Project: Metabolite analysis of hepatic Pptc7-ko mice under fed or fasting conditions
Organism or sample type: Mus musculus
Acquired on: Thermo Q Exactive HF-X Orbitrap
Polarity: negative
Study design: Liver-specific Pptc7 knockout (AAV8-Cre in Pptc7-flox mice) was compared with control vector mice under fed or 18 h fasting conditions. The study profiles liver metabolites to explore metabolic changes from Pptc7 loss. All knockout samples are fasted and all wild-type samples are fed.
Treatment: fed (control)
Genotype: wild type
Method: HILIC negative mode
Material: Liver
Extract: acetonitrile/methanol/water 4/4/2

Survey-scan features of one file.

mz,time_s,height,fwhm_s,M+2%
200.056,706,2.4e6,4,-
210.931,706,1.4e6,6,-
554.123,706,1.2e6,4,-
430.836,706,9.2e5,5,-
76.969,706,7.6e5,14,-
233.924,707,3.6e6,11,-
292.946,707,3.4e6,10,-
234.921,707,2.3e6,7,-
391.908,707,1.9e6,3,12
500.022,707,1.5e6,4,-
236.953,707,1.3e6,4,-
314.930,707,1.3e6,3,-
286.912,707,1.0e6,3,-
237.950,707,8.4e5,4,-
315.927,707,8.1e5,3,-
487.100,708,4.9e6,4,4
547.121,708,3.5e6,4,23
667.064,708,3.4e6,4,50
334.026,708,3.0e6,5,-
585.077,708,1.9e6,4,-
742.068,709,4.1e6,4,6
96.975,709,9.5e5,5,-
174.953,709,5.1e6,7,-
620.020,709,2.0e6,4,-
304.060,709,7.7e5,4,-
633.126,710,2.1e6,4,12
780.024,710,1.3e6,4,-
705.020,710,1.2e6,4,55
272.088,710,9.8e5,4,-
233.978,710,9.5e5,10,-
671.084,710,9.2e5,4,-
234.975,710,8.5e5,8,-
156.943,710,7.2e5,10,-
658.082,710,6.6e5,3,-
687.056,710,3.5e6,4,26
316.059,710,3.3e6,3,-
325.045,710,2.3e6,3,-
411.029,710,6.0e5,2,-
82.953,711,2.5e6,3,-
335.037,712,3.4e6,3,-
344.022,712,2.0e6,3,-
725.012,712,1.8e6,4,28
85.003,712,7.5e5,11,-
162.939,712,5.1e6,5,-
116.024,712,1.5e6,74,-
88.039,712,1.5e6,13,-
157.120,712,1.3e6,2,-
134.046,714,1.9e6,34,-
112.051,715,2.4e6,19,-
309.087,715,9.4e5,5,-
347.043,715,7.8e5,4,-
157.027,715,2.6e6,10,-
132.945,715,9.4e5,13,-
330.879,716,2.4e6,11,24
292.924,716,1.4e6,13,-
428.856,716,1.8e6,10,-
390.900,716,1.0e6,10,-
187.001,716,7.0e5,9,-
139.975,717,2.7e6,13,-
526.833,717,1.0e6,9,-
646.876,718,4.8e6,6,44
466.888,718,1.8e6,12,-
744.853,718,1.5e6,6,55
564.865,718,1.0e6,10,-
338.929,718,9.7e5,7,-
355.946,718,9.6e5,7,-
356.940,718,9.2e5,7,-
355.919,718,8.4e5,7,-
436.906,718,7.8e5,6,-
308.891,718,7.1e5,12,-
552.896,718,7.0e5,6,-
157.576,718,5.8e5,11,-
157.120,719,2.8e6,7,-
156.508,719,9.8e5,5,-
158.993,720,5.5e6,11,-
353.948,720,4.8e6,7,-
451.925,720,3.5e6,6,-
408.911,720,1.6e6,8,-
406.868,720,1.5e6,11,-
368.911,720,1.4e6,13,-
310.934,720,1.1e6,10,-
157.474,720,9.6e5,5,-
506.888,720,9.3e5,7,-
454.917,720,9.3e5,7,-
504.844,720,8.6e5,9,-
602.821,720,8.1e5,7,-
686.811,720,7.7e5,6,-
453.896,720,7.4e5,7,31
728.879,720,7.1e5,5,-
632.901,720,6.1e5,6,-
428.877,720,5.9e5,15,-
532.925,720,3.7e6,8,30
630.902,720,1.6e6,7,-
157.472,720,7.2e5,7,-
330.956,720,6.8e5,15,-
91.029,722,9.2e5,5,-
141.048,722,6.9e5,7,-
157.094,722,6.1e5,3,-
289.140,723,1.4e6,4,-
327.096,723,7.3e5,4,-
